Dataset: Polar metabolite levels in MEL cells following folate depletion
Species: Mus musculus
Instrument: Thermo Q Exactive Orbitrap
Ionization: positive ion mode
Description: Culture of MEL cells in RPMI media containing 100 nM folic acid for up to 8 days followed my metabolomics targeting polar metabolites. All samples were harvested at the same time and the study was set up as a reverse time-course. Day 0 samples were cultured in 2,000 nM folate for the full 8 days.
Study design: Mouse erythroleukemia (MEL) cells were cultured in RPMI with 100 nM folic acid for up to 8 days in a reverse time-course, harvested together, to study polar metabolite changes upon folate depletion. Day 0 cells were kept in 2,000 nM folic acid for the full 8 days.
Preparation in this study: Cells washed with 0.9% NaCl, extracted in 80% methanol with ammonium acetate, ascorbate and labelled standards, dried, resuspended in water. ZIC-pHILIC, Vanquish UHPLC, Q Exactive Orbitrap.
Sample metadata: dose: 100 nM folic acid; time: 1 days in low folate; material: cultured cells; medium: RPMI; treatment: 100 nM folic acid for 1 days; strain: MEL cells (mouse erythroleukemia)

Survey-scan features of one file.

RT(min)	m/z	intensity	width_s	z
19.36	115.123	3.8e5	36	-
19.36	202.921	3.3e5	27	-
19.36	168.939	2.8e5	10	-
19.36	728.821	2.7e5	7	-
19.36	226.936	1.5e5	14	-
19.36	235.012	1.5e5	14	-
19.36	394.365	6.0e4	6	-
19.38	72.081	2.6e5	32	-
19.38	374.857	2.0e5	13	-
19.38	88.076	1.7e5	32	-
19.38	418.871	1.3e5	11	-
19.38	140.068	1.3e5	11	-
19.38	261.130	1.1e5	4	-
19.38	102.128	1.1e5	23	-
19.38	211.952	9.8e4	6	-
19.38	169.005	9.4e4	9	-
19.38	378.905	8.9e4	16	-
19.38	340.854	8.7e4	4	-
19.38	464.843	7.3e4	3	-
19.38	528.833	7.0e4	3	-
19.38	261.121	6.9e4	3	-
19.38	274.790	6.0e4	7	-
19.38	433.882	5.7e4	6	-
19.38	268.917	5.5e4	6	-
19.40	144.982	2.1e5	32	-
19.40	162.953	2.0e5	20	-
19.40	414.849	1.2e5	25	-
19.40	500.330	1.1e5	9	-
19.40	531.814	1.1e5	10	-
19.40	305.157	8.2e4	3	-
19.43	90.091	9.2e4	20	-
19.45	268.893	2.7e5	21	-
19.45	286.928	2.0e5	21	-
19.45	420.318	1.3e5	15	-
19.45	480.821	1.0e5	14	-
19.45	87.092	8.3e4	22	-
19.45	757.787	7.2e4	7	-
19.48	113.107	6.1e5	375	-
19.48	78.956	3.3e5	6	-
19.48	104.070	1.2e5	24	-
19.48	662.814	1.0e5	6	-
19.48	651.824	9.3e4	7	-
19.48	693.815	8.4e4	7	-
19.48	393.290	8.3e4	11	-
19.48	464.844	6.5e4	4	-
19.48	443.842	6.3e4	9	-
19.50	484.895	4.4e5	19	1
19.50	206.943	2.6e5	21	-
19.50	546.803	2.1e5	11	-
19.50	186.944	1.7e5	17	-
19.50	433.331	1.1e5	21	-
19.50	128.940	7.3e4	9	-
19.50	144.138	7.1e4	17	-
19.50	120.972	6.7e4	13	-
19.50	547.833	6.6e4	6	-
19.50	758.729	6.6e4	6	-
19.50	166.951	6.4e4	11	-
19.50	842.708	6.4e4	6	-
19.50	527.824	6.2e4	7	-
19.52	140.971	5.6e5	24	-
19.52	568.784	3.8e5	11	-
19.52	586.821	1.9e5	11	-
19.52	630.784	1.9e5	9	-
19.52	608.776	1.8e5	10	-
19.52	692.784	1.8e5	9	-
19.52	674.747	1.6e5	9	-
19.52	652.765	1.2e5	14	-
19.52	714.766	1.2e5	11	-
19.52	330.876	1.0e5	8	-
19.52	798.748	9.5e4	7	-
19.52	130.159	9.0e4	20	-
19.52	820.729	6.8e4	7	-
19.52	139.050	6.4e4	16	-
19.52	272.915	6.3e4	7	-
19.52	642.808	6.1e4	12	-
19.55	462.820	7.9e5	10	1
19.55	418.856	7.0e5	10	1
19.55	542.857	4.4e5	10	1
19.55	180.964	2.7e5	23	-
19.55	162.929	2.5e5	20	-
19.55	670.803	2.1e5	10	-
19.55	564.839	2.1e5	12	-
19.55	608.802	1.9e5	10	-
19.55	648.821	1.8e5	10	-
19.55	358.853	1.2e5	9	-
19.55	357.859	7.6e4	9	-
19.55	458.874	7.2e4	8	-
19.55	816.784	6.9e4	6	-
19.55	436.840	6.0e4	12	-
19.55	394.853	5.9e4	9	-
19.55	754.783	5.7e4	10	-
19.55	440.838	4.5e5	10	-
19.55	480.856	3.5e5	11	1
19.55	502.812	3.4e5	11	1
19.55	374.892	1.4e5	10	-
19.57	396.874	4.1e5	10	-
19.57	502.838	3.6e5	9	-
19.57	524.820	2.7e5	10	-
19.57	119.089	1.7e5	37	-
19.57	144.921	1.6e5	6	-
19.57	732.803	1.2e5	10	-
19.57	646.758	9.1e4	7	-
19.57	144.066	6.8e4	9	-
19.59	268.902	4.7e5	10	-
19.59	224.912	3.8e5	12	-
19.59	94.929	3.7e5	6	-
19.59	228.909	2.7e5	12	-
19.59	496.830	2.0e5	10	-
19.59	518.812	1.8e5	7	-
19.59	518.786	1.6e5	8	-
19.59	584.758	1.6e5	9	-
19.59	562.777	1.2e5	6	-
19.59	664.794	1.1e5	10	-
19.59	730.740	9.8e4	6	-
19.59	602.794	9.7e4	7	-
19.59	686.776	9.6e4	6	-
19.59	668.739	8.7e4	9	-
19.59	116.107	7.4e4	17	-
19.59	624.750	6.8e4	7	-
19.59	328.880	6.6e4	9	-
19.60	412.822	5.6e5	8	1
19.62	478.794	4.3e5	8	1
19.62	434.830	3.0e5	9	1
19.62	412.848	2.7e5	9	-
19.62	456.812	2.6e5	8	-
19.62	558.830	2.3e5	12	-
19.62	580.812	1.7e5	7	-
19.62	540.794	1.4e5	7	-
19.62	218.896	1.3e5	12	-
19.62	500.869	9.0e4	11	-
19.62	680.767	8.6e4	6	-
19.62	600.732	8.5e4	6	-
19.62	702.750	7.9e4	6	-
19.62	162.076	7.7e4	22	-
19.62	624.775	7.2e4	9	-
19.62	578.751	7.1e4	6	-
19.62	494.768	2.9e5	8	-
19.62	284.867	6.5e4	12	-
19.64	350.848	7.9e5	9	1
19.64	534.761	1.2e5	6	-
19.64	618.767	9.7e4	6	-
19.64	196.938	7.9e4	13	-
19.65	328.865	5.9e5	9	-
19.67	250.051	5.1e5	17	1
19.67	428.796	3.9e5	7	1
19.67	156.945	2.2e5	12	-
19.67	284.876	1.8e5	9	-
19.67	472.786	1.5e5	8	1
19.67	222.917	1.5e5	12	-
19.67	596.787	1.3e5	9	-
19.67	160.893	1.2e5	6	-
19.67	182.165	9.8e4	23	-
19.67	534.786	9.3e4	8	-
19.67	240.886	8.7e4	10	-
19.67	146.980	8.4e4	14	-
19.67	123.040	8.2e4	16	-
19.67	610.698	8.0e4	6	-
19.67	330.863	7.9e4	10	-
19.67	550.734	7.5e4	9	-
19.67	300.841	7.4e4	7	-
19.67	198.923	7.0e4	7	-
19.67	616.706	6.9e4	7	-
19.67	100.112	6.8e4	14	-
19.67	344.855	6.6e4	9	-
19.67	496.766	6.5e4	6	-
19.67	556.768	6.2e4	7	-
19.67	390.866	6.2e4	9	-
19.67	168.138	6.0e4	20	-
19.67	450.804	2.7e5	8	-
19.69	202.892	8.1e5	10	-
19.69	96.928	6.9e5	6	-
19.69	388.803	6.0e5	9	1
19.69	444.770	2.7e5	7	-
19.69	244.883	2.5e5	10	-
19.69	574.805	2.3e5	9	-
19.69	510.742	2.2e5	8	1
19.69	512.804	1.8e5	9	-
19.69	306.883	1.5e5	10	-
19.69	178.903	1.1e5	12	-
19.69	339.264	9.7e4	16	1
19.69	234.870	9.1e4	7	-
19.69	195.123	8.5e4	16	-
19.69	97.991	7.9e4	13	-
19.69	634.741	7.8e4	7	-
19.69	182.925	7.5e4	9	-
19.69	304.862	7.5e4	9	-
19.69	132.102	7.3e4	17	-
19.69	184.073	7.3e4	10	-
19.69	490.759	7.0e4	4	-
19.69	594.724	6.9e4	7	-
19.69	632.680	6.7e4	6	-
19.69	696.741	6.5e4	9	-
19.69	244.190	6.2e4	14	-
19.69	734.698	6.0e4	6	-
19.69	694.680	5.7e4	6	-
19.70	366.821	6.8e5	8	1
19.70	488.761	1.7e5	8	-
19.70	490.822	7.1e4	9	-
19.70	446.768	6.7e4	9	-
19.70	452.802	5.7e4	7	-
